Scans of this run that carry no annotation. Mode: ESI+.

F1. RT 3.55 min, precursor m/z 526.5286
ms2 <- data.frame(MZ = c(291.1449, 235.1786, 236.1868, 292.1466, 245.1058, 293.1505),
  I = c(100, 32, 18, 15, 7, 6))

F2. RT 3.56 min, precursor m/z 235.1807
ms2 <- data.frame(MZ = c(235.1807, 173.0796, 217.1072, 111.0434, 155.0670),
  I = c(100, 11, 5, 4, 2))

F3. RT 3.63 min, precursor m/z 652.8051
ms2 <- data.frame(MZ = c(652.8076, 129.1028, 226.1160, 544.2056, 244.1298, 276.1603, 258.1438, 213.0900, 344.1217, 650.8280),
  I = c(100, 30, 15, 15, 11, 10, 7, 6, 5, 5))

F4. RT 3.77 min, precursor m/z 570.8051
ms2 <- data.frame(MZ = c(570.8043, 129.1011, 226.1211, 213.0854, 244.1254, 242.1832, 411.1984, 130.0859, 240.1332, 173.0914),
  I = c(100, 96, 23, 21, 19, 18, 15, 15, 13, 13))

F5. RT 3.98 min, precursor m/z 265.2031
ms2 <- data.frame(MZ = c(265.2038, 244.1789, 235.1745, 198.1538, 214.1668, 207.1603, 215.1771, 140.1105, 159.0779, 245.1840),
  I = c(100, 41, 14, 13, 5, 5, 4, 4, 4, 4))

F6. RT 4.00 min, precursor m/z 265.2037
ms2 <- data.frame(MZ = c(265.2041, 244.1797, 235.1742, 198.1560, 206.1707, 207.1616, 256.1978, 245.1825, 215.1781, 112.1090),
  I = c(100, 54, 21, 18, 8, 7, 4, 4, 4, 3))

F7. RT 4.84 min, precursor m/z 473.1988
ms2 <- data.frame(MZ = c(473.1989, 345.1568),
  I = c(100, 6))

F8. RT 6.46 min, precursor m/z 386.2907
ms2 <- data.frame(MZ = c(386.2901, 144.1021, 327.2073),
  I = c(100, 13, 6))

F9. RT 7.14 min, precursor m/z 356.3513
ms2 <- data.frame(MZ = c(356.3522, 186.2218, 216.1936),
  I = c(100, 16, 16))

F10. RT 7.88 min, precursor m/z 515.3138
ms2 <- data.frame(MZ = c(459.2471, 104.1073, 146.9814, 313.2731, 460.2527, 415.2261, 314.2764, 515.3140),
  I = c(100, 37, 30, 27, 9, 6, 5, 5))

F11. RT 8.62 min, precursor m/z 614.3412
ms2 <- data.frame(MZ = c(546.3521, 547.3580, 487.2779, 146.9841, 104.1067, 488.2873, 341.3049, 465.2288, 614.3430, 548.3633),
  I = c(100, 42, 41, 15, 13, 12, 11, 6, 6, 5))

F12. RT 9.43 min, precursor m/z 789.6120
ms2 <- data.frame(MZ = c(184.0732, 786.5935, 785.5835, 185.0745, 789.6169, 603.5353, 789.6016, 125.0004, 186.0746, 649.4958),
  I = c(100, 26, 22, 20, 8, 8, 8, 7, 5, 4))

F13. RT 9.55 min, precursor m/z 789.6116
ms2 <- data.frame(MZ = c(184.0731, 786.5900, 785.5827, 185.0769, 789.6188, 787.5922, 603.5400, 146.9810, 186.0786, 605.5621),
  I = c(100, 16, 15, 14, 7, 7, 5, 5, 4, 3))

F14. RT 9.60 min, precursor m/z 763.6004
ms2 <- data.frame(MZ = c(184.0738, 759.5738, 185.0767, 760.5723, 577.5197, 186.0791, 578.5201),
  I = c(100, 26, 19, 18, 14, 8, 5))

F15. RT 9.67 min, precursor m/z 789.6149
ms2 <- data.frame(MZ = c(184.0734, 785.5919, 786.5878, 185.0763, 789.6031, 186.0770, 124.9981, 787.5966, 603.5272, 604.5339),
  I = c(100, 29, 18, 11, 9, 8, 6, 6, 6, 5))

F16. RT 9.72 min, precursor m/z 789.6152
ms2 <- data.frame(MZ = c(184.0724, 785.5788, 786.5949, 789.6046, 185.0753, 603.5297, 124.9988, 787.6757, 186.0787, 787.5748),
  I = c(100, 26, 18, 10, 9, 7, 5, 5, 4, 3))

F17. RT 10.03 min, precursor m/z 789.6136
ms2 <- data.frame(MZ = c(184.0735, 785.5865, 786.5942, 185.0761, 146.9813, 124.9995, 789.6095, 787.5902, 603.5347, 186.0754),
  I = c(100, 22, 21, 16, 8, 7, 7, 5, 4, 4))

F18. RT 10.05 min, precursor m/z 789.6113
ms2 <- data.frame(MZ = c(184.0743, 785.5858, 185.0759, 786.5891, 146.9816, 789.6144, 186.0784, 603.5333, 787.5985),
  I = c(100, 17, 13, 10, 5, 5, 4, 4, 3))

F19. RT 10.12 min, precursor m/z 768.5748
ms2 <- data.frame(MZ = c(184.0739, 766.5670, 768.5856, 627.5388, 185.0794, 628.5334, 341.3053, 629.5432, 125.0030, 146.9804),
  I = c(100, 21, 16, 8, 8, 5, 5, 3, 3, 2))

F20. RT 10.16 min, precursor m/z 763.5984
ms2 <- data.frame(MZ = c(184.0734, 759.5706, 760.5781, 185.0774, 761.5844, 577.5219, 125.0024, 763.5967, 578.5266, 627.5342),
  I = c(100, 26, 13, 12, 9, 7, 5, 5, 4, 4))

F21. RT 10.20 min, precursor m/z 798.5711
ms2 <- data.frame(MZ = c(184.0730, 796.5803, 795.6077, 794.6042, 798.5687, 186.0771, 146.9779, 185.0846, 597.4827, 790.5665),
  I = c(100, 26, 16, 11, 8, 7, 7, 6, 6, 5))

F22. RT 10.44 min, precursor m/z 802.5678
ms2 <- data.frame(MZ = c(146.9819, 184.0729, 802.5625, 623.5029, 601.5171, 747.4921, 800.6575, 491.2531, 800.5468, 621.4868),
  I = c(100, 70, 30, 28, 26, 20, 12, 12, 12, 11))

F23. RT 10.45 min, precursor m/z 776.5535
ms2 <- data.frame(MZ = c(184.0733, 146.9817, 774.5454, 597.4883, 575.5028, 772.5817, 774.6321, 389.2998, 742.5426, 776.5491),
  I = c(100, 47, 23, 22, 21, 11, 10, 8, 7, 7))

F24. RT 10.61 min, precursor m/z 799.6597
ms2 <- data.frame(MZ = c(184.0732, 185.0764, 795.6092, 796.6075, 797.6083, 146.9815, 186.0763, 125.0005),
  I = c(100, 20, 19, 19, 13, 7, 7, 2))

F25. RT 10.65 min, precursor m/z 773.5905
ms2 <- data.frame(MZ = c(184.0729, 769.5887, 770.5905, 185.0769, 773.5870, 771.5984, 146.9816, 186.0762, 742.5417, 754.5516),
  I = c(100, 27, 15, 11, 10, 7, 5, 4, 4, 3))

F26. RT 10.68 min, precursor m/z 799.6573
ms2 <- data.frame(MZ = c(184.0730, 795.6101, 796.6068, 185.0757, 797.5923, 146.9819, 186.0778, 794.5981, 125.0002, 790.5729),
  I = c(100, 16, 12, 9, 8, 6, 5, 3, 3, 3))

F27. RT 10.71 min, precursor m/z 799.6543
ms2 <- data.frame(MZ = c(184.0731, 795.6093, 796.6064, 185.0763, 797.5955, 146.9823, 186.0791, 125.0003, 768.5435, 784.5668),
  I = c(100, 25, 18, 14, 13, 8, 5, 5, 4, 3))

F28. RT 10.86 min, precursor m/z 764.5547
ms2 <- data.frame(MZ = c(184.0736, 764.5539, 146.9811, 762.6006, 124.9978, 185.0767, 761.5782, 279.2646, 186.0789, 577.5124),
  I = c(100, 16, 12, 6, 5, 5, 3, 2, 2, 2))

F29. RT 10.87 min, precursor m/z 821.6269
ms2 <- data.frame(MZ = c(184.0725, 821.6250, 818.5889, 817.5883, 819.5953, 146.9797, 185.0771, 806.5670, 623.4994, 124.9975),
  I = c(100, 24, 24, 21, 15, 14, 12, 11, 9, 8))

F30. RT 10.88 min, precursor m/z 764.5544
ms2 <- data.frame(MZ = c(184.0732, 764.5510, 146.9811, 762.5955, 185.0743, 585.4759, 124.9986, 482.3552, 760.5772, 761.5711),
  I = c(100, 14, 10, 4, 3, 3, 3, 2, 2, 2))

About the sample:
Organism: Homo sapiens
Instrument: maXis
This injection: material: lung tissue; extract: ethyl acetate:methanol:water 2:2:1; clinical group: cystic fibrosis
Study: Cystic Fibrosis Human lung tissue
Accession: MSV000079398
